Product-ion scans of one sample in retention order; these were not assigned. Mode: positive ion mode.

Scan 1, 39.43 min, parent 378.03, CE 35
309.95:100

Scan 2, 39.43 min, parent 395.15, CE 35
259.49:5;
301.23:7;
304.61:8;
305.22:100;
315.24:4;
319.09:20;
323.08:4;
333.19:11;
359.15:21;
377.22:91

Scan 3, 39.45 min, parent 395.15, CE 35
260.51:3;
301.21:5;
305.10:93;
306.19:3;
319.20:28;
333.20:10;
359.22:26;
363.39:4;
377.16:100;
385.76:4

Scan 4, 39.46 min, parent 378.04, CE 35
309.97:100

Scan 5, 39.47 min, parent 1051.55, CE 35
849.80:64;
857.19:44;
867.88:43;
934.59:25;
959.32:24;
980.64:95;
989.63:40;
1005.22:55;
1007.54:100;
1023.72:62

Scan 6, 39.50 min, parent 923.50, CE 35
405.32:43;
423.32:53;
581.32:35;
599.22:26;
617.25:100;
760.98:38;
761.62:12;
837.37:15;
879.42:53;
905.30:35

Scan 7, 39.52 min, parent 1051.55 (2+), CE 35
567.19:23;
713.37:22;
727.47:31;
905.48:100;
934.71:30;
962.61:21;
980.70:34;
1005.50:42;
1007.55:60;
1023.60:51

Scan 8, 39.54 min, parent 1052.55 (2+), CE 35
849.47:24;
904.93:29;
905.74:35;
906.53:100;
916.32:34;
938.58:20;
981.63:42;
1008.56:54;
1024.69:33;
1034.58:35

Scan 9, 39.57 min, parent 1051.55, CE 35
505.00:12;
741.25:13;
771.51:10;
842.62:14;
905.45:100;
934.58:22;
980.83:14;
1005.27:18;
1007.62:27;
1023.56:19

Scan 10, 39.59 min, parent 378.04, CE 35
309.96:100

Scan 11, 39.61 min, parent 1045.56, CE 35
707.44:31;
728.85:43;
735.53:24;
871.45:25;
957.45:28;
972.90:100;
999.78:37;
1001.74:24;
1013.51:32;
1027.34:34

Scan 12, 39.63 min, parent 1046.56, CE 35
743.50:46;
775.41:63;
818.38:47;
899.24:71;
987.11:72;
994.70:69;
1002.29:71;
1017.16:57;
1028.11:83;
1028.97:100

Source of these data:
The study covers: Glycyrrhiza glabra, Glycyrrhiza pallidiflora, Glycyrrhiza uralensis
Acquired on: LTQ-FT (Thermo Fisher Scientific)
Sample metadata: isolate: KDRI2022_SE34_GP0001; tissue: leaf; organism: Glycyrrhiza pallidiflora
Data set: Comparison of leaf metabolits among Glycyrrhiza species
